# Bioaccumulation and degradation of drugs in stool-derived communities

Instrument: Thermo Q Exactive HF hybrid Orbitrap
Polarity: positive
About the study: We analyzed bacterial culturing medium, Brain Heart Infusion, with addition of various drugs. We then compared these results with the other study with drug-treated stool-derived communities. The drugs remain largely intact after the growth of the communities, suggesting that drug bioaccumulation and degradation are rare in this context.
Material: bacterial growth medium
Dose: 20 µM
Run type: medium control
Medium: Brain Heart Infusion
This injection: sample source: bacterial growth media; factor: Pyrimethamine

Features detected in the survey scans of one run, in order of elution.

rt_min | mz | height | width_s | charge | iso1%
0.34 | 285.8934 | 4.6e6 | 2 | - | -
0.34 | 72.0812 | 4.3e6 | 3 | - | -
0.34 | 142.9620 | 3.1e6 | 2 | 1 | 18
0.34 | 464.7226 | 3.1e6 | 2 | 1 | 14
0.34 | 140.9618 | 2.4e6 | 1 | - | -
0.34 | 233.9148 | 2.4e6 | 1 | - | -
0.34 | 142.9591 | 2.2e6 | 2 | - | -
0.34 | 235.9129 | 2.1e6 | 1 | - | -
0.34 | 88.0760 | 1.8e6 | 1 | - | -
0.34 | 313.1435 | 1.8e6 | 3 | - | -
0.34 | 111.9685 | 1.7e6 | 2 | - | -
0.34 | 366.7980 | 1.5e6 | 2 | - | -
0.34 | 137.1073 | 1.4e6 | 1 | - | -
0.34 | 286.8914 | 1.4e6 | 2 | - | -
0.34 | 125.1074 | 1.3e6 | 1 | - | -
0.34 | 145.9793 | 1.3e6 | 1 | - | -
0.34 | 100.9324 | 1.2e6 | 2 | - | -
0.34 | 129.1023 | 1.1e6 | 1 | - | -
0.34 | 143.1543 | 9.6e5 | 2 | - | -
0.34 | 462.7272 | 9.2e5 | 2 | - | -
0.34 | 141.9520 | 9.1e5 | 2 | - | -
0.34 | 130.0975 | 7.1e5 | 2 | - | -
0.34 | 314.8497 | 6.8e5 | 2 | - | -
0.34 | 141.9535 | 6.4e5 | 2 | - | -
0.34 | 114.9644 | 6.3e5 | 2 | - | -
0.34 | 147.9774 | 5.9e5 | 1 | - | -
0.34 | 112.9561 | 5.5e5 | 3 | - | -
0.34 | 141.9898 | 5.4e5 | 1 | - | -
0.34 | 96.9616 | 5.4e5 | 3 | - | -
0.34 | 114.9565 | 5.3e5 | 2 | - | -
0.34 | 368.7936 | 5.1e5 | 1 | - | -
0.34 | 163.9906 | 5.0e5 | 3 | - | -
0.34 | 147.0134 | 4.9e5 | 1 | - | -
0.34 | 142.9557 | 4.6e5 | 1 | - | -
0.34 | 141.9282 | 4.5e5 | 2 | - | -
0.34 | 300.8975 | 4.1e5 | 1 | - | -
0.34 | 141.9494 | 3.7e5 | 2 | - | -
0.34 | 155.9743 | 3.6e5 | 1 | - | -
0.34 | 118.0653 | 3.3e6 | 8 | - | -
0.34 | 336.8025 | 2.9e6 | 2 | - | -
0.34 | 181.9883 | 2.3e6 | 7 | - | -
0.34 | 364.7973 | 1.9e6 | 2 | - | -
0.34 | 72.9376 | 1.8e6 | 2 | - | -
0.34 | 307.8995 | 1.7e6 | 2 | - | -
0.34 | 303.9039 | 1.4e6 | 3 | - | -
0.34 | 145.9543 | 1.2e6 | 2 | - | -
0.34 | 95.9738 | 1.0e6 | 2 | - | -
0.34 | 291.8844 | 9.7e5 | 2 | - | -
0.34 | 116.9721 | 8.9e5 | 2 | - | -
0.34 | 98.9617 | 6.6e5 | 2 | - | -
0.34 | 377.8292 | 6.3e5 | 2 | - | -
0.34 | 130.9664 | 6.3e5 | 3 | - | -
0.34 | 304.9025 | 6.3e5 | 2 | - | -
0.34 | 212.0739 | 5.0e5 | 2 | - | -
0.34 | 141.9651 | 4.9e5 | 3 | - | -
0.34 | 210.0584 | 4.8e5 | 2 | - | -
0.34 | 341.9237 | 4.8e5 | 13 | - | -
0.34 | 334.8073 | 4.6e5 | 2 | - | -
0.34 | 70.0656 | 4.3e5 | 5 | - | -
0.34 | 318.9076 | 3.9e5 | 2 | - | -
0.34 | 96.9722 | 3.5e5 | 4 | - | -
0.34 | 406.8262 | 3.5e5 | 2 | - | -
0.34 | 382.8081 | 3.4e5 | 1 | - | -
0.34 | 327.0081 | 3.4e5 | 4 | - | -
0.35 | 143.9591 | 3.0e6 | 3 | - | -
0.35 | 141.9833 | 2.4e6 | 6 | - | -
0.35 | 180.1594 | 1.4e6 | 12 | - | -
0.35 | 142.9912 | 1.2e6 | 5 | - | -
0.35 | 327.9180 | 1.1e6 | 3 | - | -
0.35 | 433.8190 | 9.6e5 | 3 | - | -
0.35 | 89.0601 | 6.7e5 | 4 | - | -
0.35 | 163.9650 | 3.7e5 | 3 | - | -
0.35 | 160.9694 | 3.6e5 | 3 | - | -
0.35 | 384.8080 | 3.5e5 | 2 | - | -
0.36 | 110.5220 | 1.4e6 | 2 | - | -
0.36 | 536.1654 | 1.3e6 | 2 | 1 | 41
0.36 | 692.3454 | 1.2e6 | 2 | 1 | 34
0.36 | 128.9508 | 1.2e6 | 3 | - | -
0.36 | 188.9785 | 8.9e5 | 6 | - | -
0.36 | 129.9587 | 7.0e5 | 6 | - | -
0.36 | 177.9797 | 5.0e5 | 2 | - | -
0.36 | 125.9723 | 4.9e5 | 4 | - | -
0.36 | 155.9936 | 3.7e5 | 2 | - | -
0.36 | 195.1227 | 3.7e5 | 3 | - | -
0.36 | 537.5352 | 3.5e5 | 4 | - | -
0.36 | 170.9852 | 3.4e5 | 3 | - | -
0.36 | 124.0870 | 3.6e6 | 3 | 1 | 7
0.36 | 194.1540 | 1.8e6 | 18 | 1 | 14
0.36 | 125.0710 | 1.8e6 | 3 | - | -
0.36 | 166.0975 | 1.5e6 | 3 | - | -
0.36 | 680.4802 | 1.3e6 | 2 | 1 | 40
0.36 | 107.0705 | 1.1e6 | 13 | - | -
0.36 | 708.5114 | 1.1e6 | 2 | - | -
0.36 | 332.9108 | 9.7e5 | 3 | - | -
0.36 | 663.4537 | 6.8e5 | 2 | 1 | 53
0.36 | 400.8452 | 5.4e5 | 2 | - | -
0.36 | 355.8760 | 5.3e5 | 3 | - | -
0.36 | 207.1240 | 4.1e5 | 3 | - | -
0.36 | 202.9961 | 4.0e5 | 5 | - | -
0.36 | 302.9158 | 4.0e5 | 2 | - | -
0.36 | 654.3314 | 3.8e5 | 2 | - | -
0.36 | 218.1539 | 3.4e5 | 5 | - | -
0.37 | 488.1938 | 1.9e6 | 2 | - | -
0.37 | 605.3916 | 1.7e6 | 2 | 1 | 32
0.37 | 199.1885 | 1.1e6 | 14 | - | -
0.37 | 201.9910 | 8.8e5 | 3 | - | -
0.37 | 475.3103 | 8.1e5 | 2 | - | -
0.37 | 374.2536 | 7.2e5 | 2 | - | -
0.37 | 137.0000 | 7.1e5 | 7 | - | -
0.37 | 279.1590 | 5.9e5 | 3 | - | -
0.37 | 403.2326 | 4.3e5 | 2 | - | -
0.37 | 565.5664 | 3.8e5 | 2 | 1 | 46
0.38 | 614.4635 | 2.1e6 | 2 | - | -
0.38 | 205.1435 | 1.7e6 | 2 | - | -
0.38 | 358.2012 | 1.6e6 | 2 | - | -
0.38 | 477.3649 | 1.3e6 | 2 | - | -
0.38 | 325.2009 | 9.6e5 | 2 | - | -
0.38 | 490.1913 | 9.1e5 | 2 | - | -
0.38 | 403.2910 | 3.7e5 | 2 | - | -
0.38 | 329.0052 | 3.5e5 | 4 | - | -
0.38 | 351.2352 | 4.6e6 | 2 | 1 | 18
0.38 | 338.3417 | 2.2e6 | 2 | 1 | 22
0.38 | 87.0444 | 1.9e6 | 2 | - | -
0.38 | 367.2301 | 1.2e6 | 2 | - | -
0.38 | 460.3104 | 9.2e5 | 2 | - | -
0.38 | 207.1379 | 7.5e5 | 2 | - | -
0.38 | 602.4270 | 5.7e5 | 2 | - | -
0.38 | 399.2246 | 4.4e5 | 2 | - | -
0.38 | 585.4006 | 3.8e5 | 3 | - | -
0.39 | 559.1653 | 3.9e6 | 2 | 1 | 26
0.39 | 600.1919 | 3.8e6 | 2 | 1 | 33
0.39 | 179.1543 | 2.3e6 | 2 | - | -
0.39 | 213.1386 | 1.6e6 | 2 | - | -
0.39 | 220.1695 | 9.9e5 | 2 | - | -
0.39 | 380.3369 | 9.6e5 | 2 | - | -
0.39 | 393.2198 | 9.6e5 | 2 | - | -
0.39 | 163.0754 | 7.5e5 | 2 | - | -
0.39 | 421.2510 | 6.0e5 | 2 | - | -
0.39 | 598.1967 | 5.8e5 | 2 | - | -
0.39 | 336.3108 | 5.7e5 | 1 | - | -
0.39 | 304.2019 | 5.4e5 | 1 | - | -
0.39 | 226.1802 | 5.0e5 | 2 | - | -
0.39 | 188.1281 | 4.9e5 | 2 | - | -
0.39 | 165.0911 | 4.1e5 | 2 | - | -
0.39 | 181.0144 | 3.6e5 | 5 | - | -
0.40 | 172.9564 | 2.7e6 | 2 | - | -
0.40 | 130.0500 | 2.1e6 | 2 | - | -
0.40 | 359.3156 | 2.1e6 | 2 | 1 | 22
0.40 | 454.2617 | 2.0e6 | 2 | - | -
0.40 | 500.2670 | 1.7e6 | 2 | - | -
0.40 | 248.1476 | 1.7e6 | 2 | 2 | 28
0.40 | 592.3894 | 1.5e6 | 2 | - | -
0.40 | 250.1647 | 1.3e6 | 2 | - | -
0.40 | 239.1277 | 1.2e6 | 2 | - | -
0.40 | 147.1128 | 8.2e5 | 3 | - | -
0.40 | 424.3630 | 8.0e5 | 3 | - | -
0.40 | 178.1226 | 7.9e5 | 2 | - | -
0.40 | 64.0163 | 7.5e5 | 4 | - | -
0.40 | 217.1070 | 7.2e5 | 2 | - | -
0.40 | 175.1189 | 6.8e5 | 6 | - | -
0.40 | 199.9753 | 6.5e5 | 2 | - | -
0.40 | 165.1387 | 6.4e5 | 2 | - | -
0.40 | 228.0074 | 5.2e5 | 6 | - | -
0.40 | 341.3051 | 4.9e5 | 2 | - | -
0.40 | 131.9299 | 4.3e5 | 2 | - | -
0.40 | 183.0323 | 4.0e5 | 6 | - | -
0.40 | 290.1864 | 3.7e5 | 2 | - | -
0.40 | 211.0866 | 4.7e6 | 2 | - | -
0.40 | 222.1852 | 4.6e6 | 3 | 1 | 13
0.40 | 331.2844 | 4.0e6 | 2 | 1 | 22
0.40 | 234.1321 | 2.9e6 | 2 | - | -
0.40 | 426.2303 | 2.3e6 | 2 | - | -
0.40 | 369.2459 | 2.0e6 | 2 | 1 | 25
0.40 | 472.2358 | 1.9e6 | 2 | - | -
0.40 | 348.3109 | 1.7e6 | 2 | - | -
0.40 | 135.0917 | 1.4e6 | 2 | - | -
0.40 | 188.0005 | 1.1e6 | 2 | - | -
0.40 | 151.1230 | 9.4e5 | 2 | - | -
0.40 | 313.2736 | 8.8e5 | 2 | - | -
0.40 | 391.2920 | 8.8e5 | 2 | - | -
0.40 | 174.9533 | 8.5e5 | 2 | - | -
0.40 | 376.3422 | 6.7e5 | 2 | - | -
0.40 | 213.9829 | 6.1e5 | 2 | - | -
0.41 | 531.1340 | 3.7e6 | 2 | 1 | 21
0.41 | 572.1607 | 3.5e6 | 2 | 1 | 31
0.41 | 355.2843 | 3.3e6 | 2 | - | -
0.41 | 345.2637 | 3.3e6 | 2 | - | -
0.41 | 373.2950 | 3.2e6 | 2 | - | -
0.41 | 207.0864 | 1.5e6 | 2 | - | -
0.41 | 401.2403 | 1.4e6 | 2 | - | -
0.41 | 224.1128 | 1.3e6 | 2 | - | -
0.41 | 570.1651 | 4.4e5 | 2 | - | -
0.42 | 311.1854 | 3.3e6 | 2 | - | -
0.42 | 151.0754 | 3.2e6 | 2 | - | -
0.42 | 149.1172 | 2.4e6 | 2 | - | -
0.42 | 473.2648 | 2.1e6 | 2 | - | -
0.42 | 229.1336 | 1.7e6 | 2 | - | -
0.42 | 207.1592 | 1.7e6 | 2 | - | -
0.42 | 133.0649 | 1.6e6 | 3 | - | -
0.42 | 91.0546 | 1.5e6 | 2 | - | -
0.42 | 135.0806 | 1.4e6 | 1 | - | -
0.42 | 105.0701 | 1.4e6 | 2 | - | -
0.42 | 251.1853 | 1.4e6 | 1 | - | -
0.42 | 236.1280 | 9.0e5 | 2 | - | -
0.42 | 228.1959 | 9.0e5 | 2 | - | -
0.42 | 262.0745 | 8.3e5 | 2 | - | -
0.42 | 150.0914 | 8.3e5 | 3 | - | -
0.42 | 107.0858 | 7.6e5 | 1 | - | -
0.42 | 202.1227 | 5.4e5 | 14 | - | -
0.42 | 183.1016 | 4.7e5 | 4 | - | -
0.42 | 240.1230 | 4.3e5 | 5 | - | -
0.42 | 159.1129 | 4.3e5 | 2 | - | -
0.42 | 255.1592 | 4.0e5 | 2 | - | -
0.42 | 231.0932 | 3.1e6 | 1 | 1 | 26
0.42 | 138.0914 | 2.6e6 | 2 | - | -
0.42 | 224.0117 | 2.5e6 | 7 | - | -
0.42 | 422.3474 | 2.3e6 | 2 | - | -
0.42 | 170.1175 | 1.9e6 | 2 | - | -
0.42 | 223.9883 | 1.8e6 | 13 | - | -
0.42 | 368.1269 | 1.6e6 | 2 | - | -
0.42 | 184.1333 | 1.5e6 | 2 | - | -
0.42 | 267.1704 | 1.3e6 | 2 | - | -
0.42 | 241.1698 | 1.3e6 | 2 | - | -
0.42 | 305.2182 | 1.3e6 | 2 | - | -
0.42 | 230.1175 | 1.3e6 | 2 | - | -
0.42 | 146.0600 | 1.3e6 | 1 | - | -
0.42 | 253.1545 | 1.2e6 | 2 | - | -
0.42 | 215.1178 | 1.2e6 | 2 | - | -
0.42 | 195.1492 | 1.2e6 | 2 | - | -
0.42 | 218.1176 | 1.2e6 | 1 | - | -
0.42 | 219.1128 | 1.2e6 | 2 | - | -
0.42 | 164.1071 | 1.1e6 | 3 | - | -
0.42 | 226.0120 | 1.1e6 | 6 | - | -
0.42 | 450.3791 | 1.1e6 | 1 | - | -
0.42 | 182.1176 | 1.1e6 | 5 | - | -
0.42 | 242.2842 | 1.0e6 | 1 | - | -
0.42 | 209.1649 | 1.0e6 | 1 | - | -
0.42 | 387.3106 | 9.9e5 | 1 | - | -
0.42 | 194.1176 | 9.4e5 | 3 | - | -
0.42 | 208.0969 | 7.7e5 | 2 | - | -
0.42 | 243.1493 | 7.4e5 | 1 | - | -
0.42 | 148.0757 | 7.0e5 | 3 | - | -
0.42 | 224.1281 | 6.8e5 | 5 | - | -
0.42 | 174.0913 | 6.7e5 | 2 | - | -
0.42 | 206.0811 | 6.7e5 | 2 | - | -
0.42 | 116.1071 | 6.2e5 | 2 | - | -
0.42 | 172.1334 | 6.0e5 | 2 | - | -
0.42 | 229.1434 | 5.9e5 | 1 | - | -
0.42 | 200.1071 | 5.6e5 | 2 | - | -
0.42 | 148.0604 | 5.6e5 | 7 | - | -
0.42 | 248.1394 | 5.3e5 | 2 | - | -
0.42 | 186.1488 | 5.3e5 | 3 | - | -
0.42 | 194.0812 | 5.2e5 | 2 | - | -
0.42 | 208.1332 | 5.0e5 | 2 | - | -
0.42 | 110.5186 | 4.7e5 | 4 | - | -
0.42 | 168.0655 | 3.9e5 | 3 | - | -
0.42 | 238.1436 | 3.8e5 | 3 | - | -
0.42 | 259.1441 | 3.8e5 | 2 | - | -
0.42 | 214.1431 | 3.6e5 | 4 | - | -
0.43 | 200.9957 | 4.6e6 | 12 | - | -
0.43 | 193.1700 | 4.2e6 | 2 | - | -
0.43 | 227.1754 | 3.5e6 | 2 | - | -
0.43 | 181.1335 | 3.5e6 | 2 | - | -
0.43 | 231.1127 | 3.0e6 | 2 | - | -
0.43 | 213.1596 | 3.0e6 | 2 | - | -
0.43 | 326.9201 | 3.0e6 | 2 | - | -
0.43 | 430.2007 | 2.9e6 | 2 | - | -
0.43 | 210.1125 | 2.9e6 | 5 | - | -
0.43 | 111.0205 | 2.9e6 | 2 | - | -
0.43 | 207.1856 | 2.8e6 | 2 | - | -
0.43 | 116.1436 | 2.6e6 | 2 | - | -
0.43 | 393.1217 | 2.3e6 | 2 | - | -
0.43 | 110.5220 | 2.2e6 | 2 | - | -
0.43 | 359.8186 | 2.1e6 | 2 | - | -
0.43 | 178.0862 | 2.1e6 | 2 | - | -
0.43 | 256.1591 | 2.0e6 | 2 | - | -
0.43 | 207.1128 | 2.0e6 | 3 | - | -
0.43 | 433.8190 | 1.9e6 | 2 | - | -
0.43 | 354.1113 | 1.9e6 | 2 | - | -
0.43 | 356.2542 | 1.9e6 | 2 | - | -
0.43 | 193.1336 | 1.8e6 | 2 | - | -
0.43 | 138.0550 | 1.8e6 | 7 | - | -
0.43 | 285.8934 | 1.7e6 | 2 | - | -
0.43 | 179.1179 | 1.7e6 | 3 | - | -
0.43 | 274.2740 | 1.6e6 | 2 | - | -
0.43 | 166.0975 | 1.6e6 | 3 | - | -
0.43 | 120.0446 | 1.5e6 | 4 | - | -
0.43 | 95.0607 | 1.5e6 | 2 | - | -
0.43 | 97.5146 | 1.5e6 | 2 | - | -
0.43 | 102.0552 | 1.4e6 | 2 | - | -
0.43 | 112.0181 | 1.4e6 | 3 | - | -
0.43 | 453.3071 | 1.4e6 | 2 | - | -
0.43 | 261.1598 | 1.4e6 | 2 | - | -
0.43 | 130.1591 | 1.4e6 | 2 | - | -
0.43 | 168.1019 | 1.3e6 | 9 | - | -
0.43 | 166.1227 | 1.3e6 | 2 | - | -
0.43 | 405.8243 | 1.3e6 | 2 | - | -
0.43 | 196.0968 | 1.2e6 | 9 | - | -
0.43 | 169.9773 | 1.2e6 | 7 | - | -
0.43 | 183.1492 | 1.2e6 | 2 | - | -
0.43 | 418.2338 | 1.2e6 | 1 | - | -
0.43 | 301.2122 | 1.2e6 | 2 | - | -
0.43 | 140.0706 | 1.1e6 | 2 | - | -
0.43 | 246.8624 | 1.1e6 | 2 | - | -
0.43 | 241.0970 | 1.1e6 | 2 | - | -
0.43 | 342.1811 | 1.1e6 | 2 | - | -
0.43 | 317.2075 | 1.0e6 | 1 | - | -
0.43 | 407.8244 | 1.0e6 | 2 | - | -
0.43 | 122.0717 | 9.8e5 | 3 | - | -
0.43 | 136.0757 | 9.4e5 | 4 | - | -
0.43 | 303.9040 | 9.4e5 | 2 | - | -
0.43 | 311.0686 | 9.2e5 | 2 | - | -
0.43 | 223.1441 | 8.5e5 | 2 | - | -
0.43 | 318.7923 | 8.4e5 | 2 | - | -
0.43 | 350.1000 | 8.4e5 | 2 | - | -
0.43 | 77.9992 | 8.4e5 | 2 | - | -
0.43 | 107.5176 | 8.0e5 | 2 | - | -
0.43 | 212.1414 | 7.6e5 | 2 | - | -
0.43 | 83.0608 | 7.6e5 | 3 | - | -
0.43 | 286.8917 | 7.2e5 | 2 | - | -
0.43 | 235.0864 | 7.1e5 | 2 | - | -
0.43 | 191.1178 | 7.1e5 | 2 | - | -
0.43 | 340.1661 | 7.0e5 | 2 | - | -
0.43 | 221.1284 | 6.8e5 | 2 | - | -
0.43 | 201.1022 | 6.6e5 | 2 | - | -
0.43 | 193.0972 | 6.4e5 | 4 | - | -
0.43 | 505.7495 | 6.3e5 | 2 | - | -
0.43 | 135.1016 | 6.2e5 | 2 | - | -
0.43 | 219.1743 | 5.8e5 | 2 | - | -
0.43 | 236.1392 | 5.5e5 | 2 | - | -
0.43 | 141.0659 | 5.5e5 | 2 | - | -
0.43 | 237.1597 | 5.5e5 | 2 | - | -
0.43 | 97.0651 | 5.3e5 | 3 | - | -
0.43 | 127.0391 | 4.9e5 | 2 | - | -
0.43 | 205.0172 | 4.8e5 | 2 | - | -
0.43 | 253.1910 | 4.8e5 | 2 | - | -
0.43 | 169.1336 | 4.7e5 | 3 | - | -
0.43 | 225.1597 | 4.3e5 | 3 | - | -
0.43 | 154.1226 | 4.2e5 | 2 | - | -
0.43 | 115.1232 | 4.2e5 | 3 | - | -
0.43 | 400.8449 | 4.1e5 | 2 | - | -
0.43 | 202.1072 | 4.0e5 | 2 | - | -
0.43 | 246.1125 | 3.9e5 | 2 | - | -
0.43 | 205.0972 | 3.8e5 | 4 | - | -
0.43 | 235.1441 | 3.7e5 | 2 | - | -
0.43 | 220.0966 | 3.5e5 | 3 | - | -
0.43 | 200.1281 | 3.5e5 | 2 | - | -
0.44 | 386.0798 | 3.1e6 | 3 | 1 | 20
0.44 | 158.0812 | 1.5e6 | 9 | - | -
0.44 | 196.1332 | 1.3e6 | 3 | - | -
0.44 | 120.0809 | 1.2e6 | 10 | - | -
0.44 | 209.1285 | 1.2e6 | 9 | - | -
0.44 | 88.0761 | 9.3e5 | 5 | - | -
0.44 | 532.0103 | 9.3e5 | 1 | - | -
0.44 | 327.9184 | 9.1e5 | 4 | - | -
0.44 | 332.9110 | 8.6e5 | 2 | - | -
0.44 | 190.0863 | 7.4e5 | 2 | - | -
0.44 | 122.0602 | 7.2e5 | 3 | - | -
0.44 | 361.0844 | 6.8e5 | 2 | - | -
0.44 | 196.0480 | 6.5e5 | 2 | - | -
0.44 | 177.1021 | 6.3e5 | 4 | - | -
0.44 | 427.1064 | 5.6e5 | 3 | - | -
0.44 | 109.5218 | 5.4e5 | 3 | - | -
0.44 | 169.0608 | 5.3e5 | 2 | - | -
0.44 | 247.1440 | 5.3e5 | 3 | - | -
0.44 | 175.0866 | 4.6e5 | 4 | - | -
0.44 | 94.0654 | 4.2e5 | 5 | - | -
0.44 | 233.1283 | 3.7e5 | 4 | - | -
0.44 | 283.1651 | 3.7e5 | 4 | - | -
0.44 | 183.1128 | 3.8e6 | 6 | - | -
0.44 | 370.0519 | 2.0e6 | 4 | - | -
0.44 | 130.0864 | 1.2e6 | 9 | - | -
0.44 | 61.2815 | 9.4e5 | 2 | - | -
0.44 | 311.1964 | 9.1e5 | 2 | - | -
0.44 | 186.1126 | 7.5e5 | 5 | - | -
0.44 | 91.0216 | 6.7e5 | 2 | - | -
0.44 | 146.0812 | 6.7e5 | 2 | - | -
0.44 | 170.0811 | 6.5e5 | 8 | - | -
0.44 | 61.2825 | 6.3e5 | 1 | - | -
0.44 | 358.1763 | 6.1e5 | 3 | - | -
0.44 | 384.0640 | 5.7e5 | 2 | - | -
0.44 | 330.0284 | 5.1e5 | 4 | - | -
0.44 | 124.0394 | 4.5e5 | 7 | - | -
0.44 | 130.0653 | 4.4e5 | 1 | - | -
0.44 | 176.0819 | 3.9e5 | 2 | - | -
0.45 | 300.1707 | 8.7e5 | 3 | - | -
0.45 | 107.0528 | 8.5e5 | 3 | - | -
0.45 | 160.0757 | 6.7e5 | 3 | - | -
0.45 | 306.1213 | 5.9e5 | 2 | - | -
0.45 | 126.0551 | 5.9e5 | 7 | - | -
0.45 | 127.0867 | 5.8e5 | 3 | - | -
0.45 | 215.1390 | 4.6e5 | 7 | - | -
0.45 | 163.0866 | 3.9e5 | 8 | - | -
0.45 | 334.1550 | 3.4e5 | 2 | - | -
0.45 | 124.0758 | 1.8e6 | 4 | - | -
0.45 | 133.0761 | 1.6e6 | 2 | - | -
0.45 | 108.0810 | 1.3e6 | 2 | - | -
0.45 | 192.1131 | 8.3e5 | 7 | - | -
0.45 | 268.0506 | 7.2e5 | 2 | - | -
0.45 | 515.9821 | 4.4e5 | 2 | - | -
